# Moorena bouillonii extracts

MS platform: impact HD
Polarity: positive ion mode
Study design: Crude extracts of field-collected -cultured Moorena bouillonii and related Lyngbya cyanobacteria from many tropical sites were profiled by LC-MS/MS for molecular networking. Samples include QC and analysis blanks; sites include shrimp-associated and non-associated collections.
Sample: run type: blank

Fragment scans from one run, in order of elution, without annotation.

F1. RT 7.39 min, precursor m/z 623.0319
125.9652 <4>
269.9228 <5>
289.9313 <10>
290.9163 <5>
291.9251 <4>
329.9490 <5>
331.9451 <12>
333.9407 <4>
351.9530 <9>
393.9637 <23>
395.9613 <4>
413.9708 <14>
415.9661 <13>
455.9830 <18>
457.9785 <7>
475.9906 <25>
477.9859 <38>
540.0043 <100>
541.0052 <10>
558.0167 <30>
559.0236 <4>
623.0312 <100>

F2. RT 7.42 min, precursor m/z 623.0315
287.9339 <4>
289.9311 <7>
291.9272 <5>
329.9503 <4>
331.9442 <11>
351.9503 <8>
352.9369 <5>
353.9468 <5>
373.9572 <5>
393.9638 <25>
395.9615 <5>
413.9723 <15>
415.9688 <14>
455.9839 <18>
457.9819 <5>
475.9886 <19>
477.9858 <39>
540.0053 <94>
541.0071 <10>
558.0149 <34>
559.0199 <5>
623.0310 <100>

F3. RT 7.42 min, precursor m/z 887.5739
531.2386 <9>
532.2399 <5>
548.2434 <4>
549.2512 <8>
550.2543 <3>
559.2342 <9>
560.2382 <3>
590.2513 <3>
591.2593 <100>
592.2625 <41>
593.2645 <11>
607.2539 <3>
608.2629 <14>
609.2715 <49>
610.2747 <22>
611.2780 <5>
869.5580 <9>
870.5678 <7>
871.5710 <2>
885.5458 <2>
887.5717 <24>

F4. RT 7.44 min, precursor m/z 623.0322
125.9656 <4>
287.9382 <4>
289.9316 <6>
290.9168 <5>
329.9467 <4>
331.9440 <11>
351.9523 <9>
353.9489 <5>
373.9570 <4>
393.9637 <24>
413.9720 <14>
415.9659 <12>
455.9824 <21>
457.9785 <7>
475.9897 <20>
477.9863 <40>
540.0044 <90>
541.0081 <12>
558.0133 <32>
623.0322 <100>

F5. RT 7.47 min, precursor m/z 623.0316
269.9241 <4>
289.9315 <7>
291.9260 <4>
331.9450 <12>
333.9403 <5>
351.9516 <8>
353.9451 <5>
393.9635 <21>
395.9615 <5>
413.9725 <13>
415.9662 <12>
455.9836 <18>
457.9761 <6>
475.9894 <22>
477.9854 <37>
478.9879 <4>
540.0040 <91>
541.0059 <10>
558.0134 <30>
559.0161 <5>
623.0315 <100>

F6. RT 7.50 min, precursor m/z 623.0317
125.9650 <4>
269.9235 <5>
289.9305 <8>
290.9163 <5>
329.9473 <4>
331.9453 <11>
351.9523 <9>
353.9470 <5>
391.9666 <3>
393.9641 <21>
395.9604 <4>
413.9704 <13>
415.9690 <11>
455.9833 <15>
475.9907 <17>
477.9850 <29>
540.0041 <86>
541.0077 <10>
558.0156 <27>
623.0322 <100>

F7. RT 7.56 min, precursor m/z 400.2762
123.0162 <3>
179.0463 <3>
398.2615 <4>
400.2772 <100>

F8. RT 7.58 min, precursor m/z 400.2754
110.9781 <3>
123.0151 <3>
210.0634 <3>
398.2598 <4>
400.2749 <100>

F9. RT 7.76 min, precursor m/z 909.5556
537.2248 <24>
538.2274 <7>
540.2617 <4>
555.2343 <19>
556.2304 <8>
565.2387 <5>
581.2190 <8>
582.2192 <7>
587.2614 <13>
608.2513 <5>
613.2472 <10>
614.2447 <5>
626.2775 <7>
627.2772 <17>
631.2528 <100>
632.2540 <37>
633.2620 <8>
635.2783 <6>
905.5715 <16>
906.5782 <7>
907.5596 <5>
909.5552 <63>

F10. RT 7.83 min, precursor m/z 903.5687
503.2402 <11>
504.2486 <4>
521.2595 <7>
537.2443 <17>
538.2565 <19>
539.2619 <12>
555.2479 <7>
565.2432 <32>
566.2476 <9>
581.2755 <18>
582.2890 <4>
607.2551 <14>
608.2471 <6>
624.2556 <14>
625.2670 <100>
626.2698 <49>
627.2687 <11>
631.2532 <15>
885.5522 <18>
886.5671 <13>
887.5684 <5>
903.5697 <76>

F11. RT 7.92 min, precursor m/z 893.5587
539.2398 <100>
540.2440 <36>
541.2482 <7>
551.2529 <2>
555.2394 <2>
583.2366 <4>
591.2532 <2>
592.2636 <3>
593.2715 <7>
594.2784 <3>
609.2739 <3>
610.2692 <5>
611.2737 <6>
612.2805 <3>
614.2491 <4>
615.2579 <19>
616.2606 <10>
617.2639 <2>
872.5623 <2>
890.5754 <5>
893.5591 <20>

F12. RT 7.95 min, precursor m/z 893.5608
538.2297 <3>
539.2396 <100>
540.2427 <36>
541.2440 <8>
570.2646 <2>
583.2273 <3>
592.2652 <5>
593.2671 <5>
610.2691 <4>
611.2734 <4>
614.2488 <5>
615.2578 <22>
616.2598 <7>
617.2681 <2>
889.5872 <3>
890.5871 <2>
893.5576 <26>

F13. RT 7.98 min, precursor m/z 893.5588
538.2301 <3>
539.2404 <100>
540.2430 <46>
541.2498 <6>
610.2747 <5>
611.2717 <5>
614.2537 <4>
615.2567 <21>
616.2601 <12>
617.2617 <2>
889.5804 <3>
893.5576 <28>

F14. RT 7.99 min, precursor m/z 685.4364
311.2821 <1>
685.4370 <100>

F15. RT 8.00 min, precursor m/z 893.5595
538.2282 <3>
539.2399 <100>
540.2435 <48>
541.2444 <9>
542.2415 <3>
570.2573 <2>
583.2278 <6>
610.2754 <3>
611.2739 <4>
614.2547 <3>
615.2583 <26>
616.2594 <11>
889.5722 <3>
890.5847 <4>
893.5608 <37>

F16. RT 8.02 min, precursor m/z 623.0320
274.9204 <4>
289.9315 <4>
331.9429 <9>
349.9583 <4>
351.9519 <6>
373.9583 <4>
393.9653 <14>
413.9707 <14>
415.9678 <17>
455.9828 <10>
457.9765 <6>
475.9883 <19>
477.9847 <32>
540.0063 <81>
541.0082 <7>
558.0166 <23>
623.0321 <100>

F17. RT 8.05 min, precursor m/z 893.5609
539.2396 <100>
540.2432 <35>
541.2471 <6>
583.2290 <3>
610.2706 <2>
614.2534 <4>
615.2573 <22>
616.2623 <9>
889.5802 <2>
890.5847 <3>
893.5586 <28>

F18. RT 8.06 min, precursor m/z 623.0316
269.9229 <5>
289.9319 <7>
290.9168 <6>
331.9464 <8>
351.9526 <7>
393.9638 <25>
395.9573 <5>
411.9709 <4>
413.9716 <12>
415.9653 <12>
455.9846 <17>
457.9720 <5>
475.9911 <18>
476.9969 <4>
477.9850 <40>
540.0054 <100>
541.0056 <11>
558.0156 <33>
620.6055 <5>
623.0306 <91>

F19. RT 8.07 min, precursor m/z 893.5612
538.2300 <2>
539.2405 <100>
540.2424 <41>
541.2453 <8>
542.2358 <2>
555.2304 <2>
570.2633 <2>
583.2291 <2>
610.2726 <3>
615.2565 <21>
616.2592 <8>
889.5785 <2>
893.5585 <30>

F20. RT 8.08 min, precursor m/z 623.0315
123.0148 <4>
267.9238 <3>
269.9216 <5>
289.9338 <5>
291.9258 <3>
309.9390 <4>
331.9444 <6>
333.9391 <5>
351.9495 <5>
373.9564 <4>
391.9644 <3>
393.9629 <20>
413.9681 <7>
415.9686 <11>
455.9862 <8>
457.9834 <5>
475.9900 <14>
477.9874 <23>
540.0034 <69>
541.0120 <8>
558.0155 <20>
623.0315 <100>

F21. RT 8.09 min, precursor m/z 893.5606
538.2320 <2>
539.2394 <100>
540.2443 <33>
541.2463 <7>
583.2300 <3>
610.2732 <3>
611.2746 <3>
614.2470 <3>
615.2582 <18>
616.2628 <5>
893.5582 <20>

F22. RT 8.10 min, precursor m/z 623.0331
125.9658 <5>
289.9289 <5>
331.9426 <7>
349.9547 <4>
351.9500 <5>
393.9688 <18>
413.9710 <14>
415.9630 <11>
455.9808 <14>
457.9798 <5>
475.9881 <19>
477.9863 <30>
540.0037 <100>
541.0048 <7>
558.0151 <33>
619.5872 <4>
620.5724 <5>
623.0323 <98>

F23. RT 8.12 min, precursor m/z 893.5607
539.2399 <100>
540.2440 <41>
541.2448 <8>
583.2308 <2>
610.2728 <3>
611.2770 <3>
614.2498 <4>
615.2574 <20>
616.2596 <9>
893.5591 <26>

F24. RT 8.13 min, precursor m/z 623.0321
269.9196 <5>
289.9306 <4>
290.9158 <4>
329.9473 <4>
331.9442 <11>
353.9565 <4>
391.9648 <4>
393.9636 <22>
395.9526 <4>
413.9721 <18>
415.9678 <15>
416.9544 <6>
455.9842 <19>
457.9802 <8>
475.9904 <19>
477.9849 <40>
478.9805 <4>
540.0047 <83>
541.0059 <13>
558.0148 <32>
620.5705 <4>
623.0328 <100>

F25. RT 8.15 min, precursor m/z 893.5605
539.2399 <100>
540.2424 <33>
541.2471 <7>
583.2275 <3>
611.2743 <3>
614.2516 <2>
615.2564 <21>
616.2631 <8>
889.5723 <2>
890.5853 <2>
893.5582 <27>

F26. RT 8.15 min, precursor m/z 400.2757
123.0179 <4>
181.0656 <3>
197.0573 <3>
206.1028 <3>
398.2666 <3>
400.2758 <100>

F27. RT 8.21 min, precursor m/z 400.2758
123.0138 <4>
181.0643 <3>
364.3068 <3>
398.2612 <4>
400.2761 <100>

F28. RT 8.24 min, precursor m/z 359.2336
91.0248 <5>
209.0654 <5>
359.2323 <100>

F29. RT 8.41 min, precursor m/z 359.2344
158.9422 <7>
359.2326 <100>

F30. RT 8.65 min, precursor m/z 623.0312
125.9661 <6>
248.9651 <5>
289.9297 <7>
291.9290 <5>
311.9379 <7>
331.9427 <14>
351.9480 <7>
373.9581 <5>
393.9659 <24>
395.9596 <7>
413.9722 <14>
415.9632 <8>
455.9816 <20>
457.9816 <6>
475.9895 <21>
477.9859 <43>
478.9768 <5>
540.0038 <100>
541.0117 <11>
558.0174 <21>
559.0146 <7>
623.0332 <95>

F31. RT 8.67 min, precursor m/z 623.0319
125.9643 <4>
269.9247 <8>
274.9231 <4>
289.9330 <4>
290.9152 <5>
309.9414 <5>
331.9436 <9>
351.9501 <9>
352.9366 <4>
393.9608 <20>
413.9684 <10>
415.9682 <11>
455.9836 <17>
475.9875 <19>
477.9865 <30>
540.0034 <92>
541.0051 <6>
558.0137 <37>
559.0198 <5>
620.5899 <4>
621.3932 <4>
623.0311 <100>

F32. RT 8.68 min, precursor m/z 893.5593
211.0741 <3>
538.2267 <3>
539.2418 <100>
540.2415 <37>
541.2527 <6>
570.2612 <2>
572.2664 <2>
583.2296 <5>
614.2523 <4>
615.2599 <35>
616.2581 <20>
617.2700 <2>
618.2675 <2>
893.5596 <41>

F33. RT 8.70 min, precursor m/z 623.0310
209.0604 <5>
287.9313 <5>
289.9320 <6>
292.9138 <5>
311.9372 <4>
329.9510 <4>
331.9446 <18>
351.9490 <7>
373.9579 <6>
393.9626 <18>
395.9626 <5>
413.9735 <15>
415.9670 <13>
455.9830 <20>
457.9811 <6>
475.9863 <14>
477.9859 <33>
540.0039 <76>
541.0086 <11>
558.0114 <23>
559.0204 <5>
623.0311 <100>

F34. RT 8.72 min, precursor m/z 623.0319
125.9629 <5>
209.0606 <6>
269.9238 <6>
291.9261 <6>
331.9456 <10>
333.9415 <5>
351.9505 <8>
393.9631 <15>
411.9744 <5>
413.9765 <12>
415.9726 <6>
455.9870 <12>
457.9714 <6>
475.9888 <27>
477.9845 <37>
493.9995 <5>
540.0031 <82>
541.0056 <11>
558.0135 <29>
559.0156 <5>
621.3211 <6>
623.0330 <100>

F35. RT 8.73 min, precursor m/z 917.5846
503.2362 <9>
521.2487 <6>
552.2728 <9>
553.2782 <4>
565.2447 <13>
579.2593 <50>
580.2646 <18>
606.2496 <5>
607.2557 <29>
608.2497 <10>
609.2602 <6>
621.2684 <4>
639.2817 <81>
640.2860 <30>
641.2878 <9>
799.5654 <12>
800.5629 <4>
858.5615 <5>
885.5580 <38>
886.5666 <18>
887.5710 <6>
917.5854 <100>

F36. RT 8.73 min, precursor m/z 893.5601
538.2225 <3>
539.2392 <100>
540.2446 <39>
541.2468 <7>
583.2339 <5>
614.2541 <2>
615.2589 <36>
616.2648 <13>
617.2564 <2>
893.5596 <52>

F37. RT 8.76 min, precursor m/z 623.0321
221.0970 <4>
287.9361 <5>
289.9293 <5>
290.9148 <7>
291.9283 <5>
331.9429 <13>
351.9513 <7>
393.9616 <19>
411.9732 <4>
413.9733 <10>
415.9661 <10>
455.9824 <18>
475.9913 <17>
477.9854 <39>
478.9896 <5>
540.0040 <79>
541.0046 <18>
558.0154 <35>
619.6116 <6>
620.5862 <5>
621.4064 <7>
623.0325 <100>

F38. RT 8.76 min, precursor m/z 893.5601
539.2407 <100>
540.2429 <34>
541.2505 <10>
583.2305 <4>
614.2467 <4>
615.2556 <36>
616.2577 <17>
893.5578 <47>

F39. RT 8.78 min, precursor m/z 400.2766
123.0149 <2>
209.0614 <3>
343.2101 <2>
364.3178 <3>
400.2755 <100>

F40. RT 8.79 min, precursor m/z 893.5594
538.2327 <3>
539.2407 <100>
540.2430 <40>
541.2460 <7>
555.2352 <3>
571.2598 <2>
583.2360 <5>
584.2326 <3>
614.2490 <4>
615.2565 <34>
616.2620 <16>
617.2587 <4>
893.5585 <47>

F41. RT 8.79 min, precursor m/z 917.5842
480.2484 <5>
503.2415 <14>
521.2485 <11>
552.2723 <20>
553.2775 <6>
565.2437 <10>
566.2455 <5>
579.2595 <50>
580.2657 <31>
606.2515 <9>
607.2595 <39>
608.2654 <7>
638.2817 <6>
639.2809 <96>
640.2828 <38>
799.5555 <13>
800.5738 <6>
859.5636 <9>
885.5593 <29>
886.5658 <28>
887.5633 <9>
917.5818 <100>

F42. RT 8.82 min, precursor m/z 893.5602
539.2400 <100>
540.2419 <34>
541.2433 <11>
542.2424 <2>
583.2302 <3>
584.2382 <3>
614.2552 <4>
615.2587 <33>
616.2654 <14>
617.2711 <5>
893.5594 <48>

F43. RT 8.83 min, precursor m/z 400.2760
123.0173 <4>
209.0561 <4>
364.3107 <3>
400.2756 <100>

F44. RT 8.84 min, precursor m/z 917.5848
503.2448 <14>
521.2468 <8>
552.2722 <13>
565.2463 <18>
566.2527 <6>
579.2576 <48>
580.2585 <17>
581.2753 <10>
606.2477 <9>
607.2578 <28>
608.2632 <8>
639.2816 <89>
640.2834 <42>
641.2913 <9>
799.5406 <6>
799.5776 <6>
857.5564 <6>
859.5659 <6>
885.5513 <45>
886.5583 <20>
887.5692 <6>
917.5839 <100>

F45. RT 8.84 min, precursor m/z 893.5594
539.2397 <100>
540.2430 <39>
541.2438 <7>
555.2318 <2>
583.2316 <3>
614.2416 <3>
615.2575 <34>
616.2579 <16>
617.2542 <4>
893.5604 <39>

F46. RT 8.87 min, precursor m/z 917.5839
521.2520 <9>
551.2589 <5>
552.2632 <10>
565.2513 <17>
566.2479 <10>
579.2588 <22>
580.2639 <21>
581.2725 <8>
606.2475 <7>
607.2560 <22>
608.2592 <10>
639.2830 <82>
640.2895 <29>
641.2886 <6>
799.5546 <9>
800.5775 <5>
857.5771 <5>
858.5602 <6>
885.5614 <27>
886.5562 <14>
887.5781 <6>
917.5843 <100>

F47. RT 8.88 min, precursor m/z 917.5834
158.9422 <5>
503.2379 <13>
521.2583 <9>
552.2723 <17>
553.2786 <12>
565.2452 <24>
566.2492 <6>
579.2616 <60>
580.2626 <36>
606.2446 <14>
607.2515 <42>
608.2561 <17>
638.2766 <6>
639.2828 <100>
640.2828 <41>
641.2878 <10>
799.5599 <10>
858.5674 <5>
885.5518 <51>
886.5616 <23>
887.5645 <11>
917.5844 <100>

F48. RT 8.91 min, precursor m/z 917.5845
503.2375 <15>
521.2568 <7>
552.2719 <15>
553.2742 <4>
565.2395 <22>
566.2480 <6>
579.2582 <48>
580.2613 <24>
606.2396 <8>
607.2531 <32>
608.2632 <9>
609.2600 <6>
639.2813 <83>
640.2891 <35>
641.2935 <11>
799.5637 <10>
800.5687 <5>
858.5567 <7>
885.5566 <47>
886.5628 <19>
887.5783 <7>
917.5842 <100>

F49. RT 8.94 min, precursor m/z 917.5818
503.2425 <5>
504.2487 <3>
521.2566 <8>
552.2747 <8>
553.2707 <3>
565.2460 <7>
579.2582 <33>
580.2676 <14>
581.2668 <4>
606.2524 <7>
607.2526 <25>
608.2586 <11>
639.2829 <68>
640.2836 <26>
641.2894 <8>
799.5507 <13>
800.5577 <4>
858.5764 <6>
885.5526 <28>
886.5598 <27>
887.5641 <8>
917.5816 <100>

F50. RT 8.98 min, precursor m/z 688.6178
123.0143 <6>
225.1080 <3>
226.9369 <3>
237.0950 <4>
369.1823 <2>
420.3304 <2>
436.3277 <2>
600.5243 <2>
601.5245 <3>
602.5147 <2>
603.5295 <2>
685.3353 <2>
685.4370 <45>
685.5416 <3>
686.4413 <30>
686.6052 <3>
686.6472 <3>
688.6157 <100>

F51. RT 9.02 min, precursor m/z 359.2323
123.0137 <5>
209.0595 <8>
357.1947 <8>
357.2806 <6>
359.2324 <100>

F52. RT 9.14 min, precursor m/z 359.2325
203.0928 <5>
357.1896 <6>
359.2318 <100>

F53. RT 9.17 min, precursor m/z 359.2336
268.2939 <7>
357.2523 <5>
359.2315 <100>

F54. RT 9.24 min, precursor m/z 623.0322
269.9233 <8>
289.9317 <8>
290.9163 <5>
291.9259 <5>
329.9499 <4>
331.9445 <13>
333.9386 <4>
351.9531 <9>
373.9536 <4>
393.9643 <23>
395.9624 <4>
413.9714 <11>
415.9648 <12>
455.9818 <15>
457.9792 <5>
475.9902 <20>
477.9850 <36>
478.9873 <5>
540.0042 <87>
541.0116 <11>
558.0134 <27>
623.0318 <100>

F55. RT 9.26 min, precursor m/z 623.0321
269.9236 <4>
287.9352 <3>
289.9318 <6>
311.9360 <4>
331.9447 <13>
333.9387 <5>
351.9542 <5>
373.9581 <5>
393.9651 <18>
395.9598 <4>
413.9708 <12>
415.9664 <10>
455.9825 <13>
457.9782 <6>
475.9895 <17>
477.9866 <28>
540.0048 <86>
541.0082 <10>
558.0168 <26>
623.0322 <100>

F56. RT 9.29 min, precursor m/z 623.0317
125.9662 <4>
269.9221 <4>
287.9373 <4>
289.9298 <8>
290.9169 <4>
292.9128 <4>
329.9484 <4>
331.9429 <12>
351.9515 <8>
353.9491 <4>
393.9628 <22>
413.9713 <12>
415.9678 <13>
455.9825 <16>
457.9783 <5>
475.9900 <19>
477.9857 <37>
478.9796 <4>
540.0045 <91>
541.0059 <10>
558.0157 <29>
623.0314 <100>

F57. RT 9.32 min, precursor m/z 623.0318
125.9653 <4>
269.9235 <4>
287.9344 <4>
289.9312 <7>
290.9159 <5>
329.9496 <4>
331.9460 <11>
351.9524 <9>
373.9561 <6>
393.9647 <16>
395.9593 <4>
413.9709 <15>
415.9645 <13>
455.9825 <20>
457.9820 <6>
475.9893 <19>
477.9865 <45>
478.9798 <4>
540.0037 <95>
541.0071 <10>
558.0151 <32>
623.0314 <100>

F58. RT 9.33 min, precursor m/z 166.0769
83.0279 <20>
84.0133 <3>
107.0333 <11>
123.0636 <12>
124.0604 <100>
125.0504 <8>
126.0380 <3>
148.0659 <4>

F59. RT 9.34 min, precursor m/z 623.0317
287.9357 <4>
289.9312 <8>
290.9147 <6>
291.9264 <5>
311.9358 <4>
331.9442 <13>
333.9410 <4>
351.9523 <8>
373.9534 <4>
393.9641 <25>
395.9624 <4>
413.9696 <14>
415.9658 <13>
455.9824 <17>
457.9799 <7>
475.9893 <21>
477.9854 <42>
478.9839 <4>
540.0042 <98>
541.0068 <13>
558.0149 <31>
623.0313 <100>

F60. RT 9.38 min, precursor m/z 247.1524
96.0524 <4>
107.0316 <12>
124.0606 <100>
125.0625 <7>
148.0633 <26>
149.0665 <4>
165.0928 <12>
189.0921 <4>

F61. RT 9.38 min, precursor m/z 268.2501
81.0372 <14>
83.0536 <10>
95.0563 <22>
97.0706 <10>
102.1010 <8>
109.0713 <9>
170.1718 <12>
186.2012 <41>
212.1071 <8>
224.0879 <8>
224.2220 <11>
226.2376 <100>
227.2405 <16>
268.2507 <14>

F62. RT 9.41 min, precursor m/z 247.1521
107.0319 <8>
124.0606 <100>
125.0644 <6>
148.0629 <23>
149.0604 <4>
165.0923 <11>
205.0930 <3>

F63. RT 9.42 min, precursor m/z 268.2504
69.0356 <9>
83.0543 <9>
109.0734 <9>
113.9114 <6>
158.1670 <12>
174.0819 <7>
186.2008 <28>
226.2374 <100>
227.2383 <18>
230.1232 <11>
268.2492 <15>
